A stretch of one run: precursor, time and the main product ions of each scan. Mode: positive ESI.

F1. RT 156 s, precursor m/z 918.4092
458.127:1000  472.202:869
477.174:855  480.968:797
541.165:811  660.101:782
684.347:841  774.132:811
789.976:782  916.424:927

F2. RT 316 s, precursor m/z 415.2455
95.092:164  111.081:158
113.025:147  117.072:239
136.934:143  149.065:218
192.081:147  229.193:158
359.075:158  415.244:1000

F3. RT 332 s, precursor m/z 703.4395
157.102:56  337.102:55
363.214:1000  364.217:314
365.225:57  387.216:104
389.225:96  391.255:76
392.248:54  415.244:95

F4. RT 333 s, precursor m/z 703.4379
335.221:94  338.108:140
361.198:132  363.211:1000
363.248:107  364.221:229
365.230:128  389.228:87
391.247:85  392.246:102

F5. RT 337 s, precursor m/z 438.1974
115.110:427  133.070:415
133.101:671  134.969:427
137.067:403  137.137:506
183.024:409  184.080:579
196.113:427  438.192:1000

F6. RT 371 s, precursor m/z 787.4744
367.189:122  391.240:90
395.219:181  397.235:438
398.235:174  411.214:93
413.229:1000  414.234:350
415.243:154  421.255:89

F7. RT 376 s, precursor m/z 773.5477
389.266:1000  390.227:74
390.237:84  390.270:209
391.245:214  397.233:134
405.234:112  407.275:144
408.275:99  411.241:69

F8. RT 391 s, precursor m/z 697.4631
337.108:46  351.259:64
367.225:52  373.237:65
377.230:1000  377.273:55
378.231:296  389.200:63
393.204:90  397.234:129

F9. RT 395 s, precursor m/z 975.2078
104.108:87  334.140:54
482.362:1000  483.363:240
494.362:202  504.341:507
505.339:111  963.714:170
963.816:56  964.709:140

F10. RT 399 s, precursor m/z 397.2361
78.040:136  135.080:153
144.090:188  147.116:134
195.119:182  201.123:132
215.034:140  293.209:134
355.218:167  397.235:1000

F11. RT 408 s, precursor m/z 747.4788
183.210:94  273.019:97
373.231:460  374.235:131
375.255:112  389.205:99
395.227:111  397.235:1000
398.240:339  472.284:96

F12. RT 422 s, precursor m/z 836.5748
369.203:87  371.255:137
393.233:132  427.258:161
445.271:377  446.276:250
487.228:234  488.311:1000
489.309:251  510.287:168

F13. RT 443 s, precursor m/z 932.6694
104.109:90  473.302:175
474.301:60  532.375:1000
533.374:320  534.378:123
535.377:54  590.325:52
631.327:53

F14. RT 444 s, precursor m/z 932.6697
86.101:89  105.113:85
329.133:86  381.246:124
473.306:152  532.305:94
532.371:1000  533.380:198
534.382:169  633.327:143

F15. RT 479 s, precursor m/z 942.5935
264.270:208  271.209:142
305.006:159  305.218:153
358.126:142  387.147:137
417.240:159  520.509:1000
521.516:327  762.518:217

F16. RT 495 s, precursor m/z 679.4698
105.069:233  163.113:155
237.191:159  313.270:310
321.171:174  367.209:218
556.481:151  677.433:149
677.444:218  679.472:1000

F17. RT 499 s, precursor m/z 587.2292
481.213:64  483.215:103
484.227:147  487.209:53
511.214:167  527.204:108
543.236:249  544.245:68
545.260:58  587.229:1000

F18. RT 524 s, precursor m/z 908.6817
178.176:154  329.703:156
390.032:272  392.337:203
463.324:334  465.337:1000
466.339:639  467.347:224
483.344:486  484.347:241

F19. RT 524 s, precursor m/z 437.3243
105.074:880  107.086:584
122.093:608  128.952:552
133.054:672  185.136:632
341.300:704  381.912:568
401.268:1000  437.327:648

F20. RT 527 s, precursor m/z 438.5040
85.101:62  114.021:63
155.088:57  186.226:78
198.084:52  291.075:56
307.962:62  322.081:58
337.093:58  438.504:1000

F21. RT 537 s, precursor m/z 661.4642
181.988:155  287.177:162
313.276:204  349.198:366
355.260:195  405.229:158
531.371:305  641.446:179
659.461:576  661.464:1000

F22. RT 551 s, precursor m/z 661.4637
207.098:199  313.270:211
314.271:230  321.278:270
347.185:232  349.198:318
657.484:204  658.450:237
659.435:275  661.464:1000

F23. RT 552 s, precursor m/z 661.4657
110.074:148  125.061:169
179.142:175  208.046:146
295.149:153  313.276:173
349.200:305  350.200:173
658.474:219  661.464:1000

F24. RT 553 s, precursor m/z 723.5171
125.101:128  132.059:128
162.997:128  224.115:114
226.137:127  236.905:150
426.974:125  468.339:121
662.464:112  723.516:1000

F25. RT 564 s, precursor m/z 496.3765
99.044:127  109.099:123
121.065:125  123.078:304
138.088:170  179.116:157
275.151:123  376.650:123
493.349:166  496.372:1000

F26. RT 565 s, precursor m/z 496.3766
99.085:156  105.068:126
107.082:130  138.910:150
161.134:156  207.104:126
255.129:130  455.298:134
494.782:132  496.377:1000

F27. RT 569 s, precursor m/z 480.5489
89.076:115  123.083:137
131.083:113  203.109:119
210.178:123  289.215:129
311.189:147  337.104:171
423.202:115  480.548:1000

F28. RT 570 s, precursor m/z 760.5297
173.131:125  197.125:117
213.076:113  284.106:115
341.831:113  395.337:115
487.367:134  575.473:115
577.377:130  760.532:1000

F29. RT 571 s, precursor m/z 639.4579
131.085:77  133.100:77
159.116:91  171.115:97
225.113:89  421.393:82
495.386:82  515.383:111
637.442:263  639.458:1000

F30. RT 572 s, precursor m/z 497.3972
94.079:104  129.067:107
177.053:95  195.227:100
204.105:91  211.039:95
228.072:95  245.832:101
342.324:98  497.398:1000

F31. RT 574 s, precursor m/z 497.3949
97.110:143  101.068:114
151.110:116  165.062:121
193.085:150  239.081:116
324.289:119  365.172:116
494.557:131  497.395:1000

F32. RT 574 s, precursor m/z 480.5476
144.088:117  167.072:132
184.069:222  256.295:107
293.133:119  299.277:105
337.113:135  384.986:105
474.204:121  480.552:1000

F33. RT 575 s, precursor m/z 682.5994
85.028:274  162.137:178
175.072:221  232.140:249
313.271:254  314.287:183
613.449:305  627.411:193
680.590:267  682.599:1000

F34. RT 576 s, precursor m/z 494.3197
189.041:138  253.043:228
309.107:371  365.170:1000
383.179:173  421.231:194
422.239:202  455.321:265
466.371:140  478.287:236

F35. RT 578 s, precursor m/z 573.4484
82.075:135  103.078:156
115.037:173  122.062:147
192.120:156  315.186:175
391.264:141  550.607:137
571.432:225  573.446:1000

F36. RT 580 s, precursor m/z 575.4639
111.064:93  131.044:99
151.135:116  224.130:90
301.172:106  459.354:97
515.417:103  573.452:234
573.510:114  575.464:1000

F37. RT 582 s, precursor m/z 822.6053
91.055:116  113.140:127
194.081:116  257.226:127
291.146:112  433.360:123
576.453:118  735.460:134
778.221:125  822.610:1000

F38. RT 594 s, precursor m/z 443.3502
96.054:28  96.926:38
105.068:51  111.114:29
131.087:33  141.076:28
319.087:36  323.152:32
441.317:30  443.351:1000

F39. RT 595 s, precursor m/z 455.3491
95.084:138  109.062:119
147.081:148  147.115:125
151.074:119  169.121:125
184.904:132  254.044:140
374.986:150  455.351:1000

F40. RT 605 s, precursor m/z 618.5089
92.120:437  105.078:437
193.121:431  201.095:437
201.128:671  255.141:557
321.186:437  339.183:479
615.450:1000  616.539:437

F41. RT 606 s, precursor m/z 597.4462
113.060:162  128.058:156
159.041:162  167.110:158
173.095:158  243.140:182
247.133:162  303.172:223
357.197:156  597.448:1000

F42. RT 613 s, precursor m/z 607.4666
111.043:190  174.097:153
189.051:157  223.130:159
311.289:177  340.307:144
350.273:170  457.007:195
605.453:1000  607.464:485

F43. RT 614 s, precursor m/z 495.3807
82.947:233  120.987:239
151.008:213  209.082:210
242.294:210  255.237:239
270.312:456  315.119:210
431.182:223  495.383:1000

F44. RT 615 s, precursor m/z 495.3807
95.086:95  118.124:95
123.044:104  135.003:118
145.099:95  208.144:92
210.135:131  254.284:92
365.177:97  495.379:1000

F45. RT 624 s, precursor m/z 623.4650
107.971:139  145.097:142
222.882:130  278.144:122
316.193:139  418.778:133
526.391:128  573.450:130
621.440:310  623.468:1000

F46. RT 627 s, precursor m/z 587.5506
80.953:156  95.012:135
136.034:150  140.069:154
206.889:137  219.034:133
247.209:141  425.193:135
529.419:283  587.548:1000

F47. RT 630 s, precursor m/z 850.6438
101.073:140  124.085:157
214.156:155  233.027:155
265.191:134  380.261:136
385.754:132  486.673:134
623.484:132  850.646:1000

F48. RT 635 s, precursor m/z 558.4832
107.051:98  119.085:101
159.089:98  196.108:98
215.148:101  293.161:103
429.342:133  430.347:111
448.350:123  558.488:1000

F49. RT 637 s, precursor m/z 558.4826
99.085:188  110.078:163
176.065:188  230.185:158
251.141:160  256.124:167
289.175:153  429.339:153
465.810:158  558.475:1000

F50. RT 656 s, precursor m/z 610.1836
167.055:325  225.044:229
239.097:685  285.008:469
299.061:374  301.063:262
344.972:298  355.072:1000
356.071:238  418.992:238

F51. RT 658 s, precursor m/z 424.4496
82.943:147  114.071:161
117.953:124  166.097:165
200.200:293  204.142:136
205.097:143  265.105:124
295.206:128  424.453:1000

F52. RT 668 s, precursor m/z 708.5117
233.030:202  495.267:1000
551.328:754  552.333:253
553.324:180  607.393:485
608.392:532  609.387:213
663.452:694  664.451:302

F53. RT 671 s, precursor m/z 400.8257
151.015:125  155.097:146
160.040:140  177.116:136
299.143:153  351.253:132
353.809:140  399.204:414
399.257:293  399.309:1000

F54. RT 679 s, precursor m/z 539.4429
153.062:42  162.997:62
175.043:51  250.945:46
281.295:63  282.280:89
315.203:71  496.533:46
536.603:68  539.444:1000

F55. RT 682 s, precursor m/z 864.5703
196.866:134  200.174:122
218.020:114  224.138:122
315.143:122  328.891:134
571.931:128  806.613:1000
807.620:492  808.614:138

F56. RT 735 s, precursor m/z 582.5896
196.856:160  204.098:142
223.162:144  233.029:140
281.297:179  282.276:1000
283.271:197  299.301:316
337.107:238  579.490:226

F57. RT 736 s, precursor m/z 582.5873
67.084:172  117.091:162
175.985:162  226.031:174
281.295:278  282.279:1000
283.283:247  284.301:172
299.303:315  580.476:167

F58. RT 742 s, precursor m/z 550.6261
104.009:191  105.008:149
127.108:140  176.070:156
225.112:161  230.088:145
235.134:205  238.108:151
286.978:138  550.626:1000

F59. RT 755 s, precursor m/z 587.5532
85.096:142  135.004:156
147.031:144  201.157:162
233.025:169  258.816:217
271.121:149  313.260:167
515.368:140  587.557:1000

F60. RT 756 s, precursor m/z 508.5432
140.908:98  167.103:102
175.941:106  235.129:119
255.055:102  262.068:101
284.293:185  298.068:117
359.188:111  508.544:1000

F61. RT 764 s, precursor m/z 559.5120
152.972:113  172.113:147
237.104:130  244.028:120
357.114:126  365.158:115
401.180:124  402.938:115
443.846:117  559.508:1000

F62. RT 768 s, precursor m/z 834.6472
106.081:139  158.964:146
204.922:139  217.174:151
233.026:144  291.211:139
349.208:227  403.822:148
578.288:148  834.644:1000

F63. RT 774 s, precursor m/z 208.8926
108.048:132  109.077:287
120.086:149  124.090:183
143.850:118  148.083:232
150.068:1000  151.072:196
166.106:139  166.131:122

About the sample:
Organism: Porites
Instrument: maXis
Study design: Coral (Porites) samples were collected to allow 3D visualization of the coral metabolome.
This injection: material: coral tissue
Study: 3D Coral Metabolomics
MassIVE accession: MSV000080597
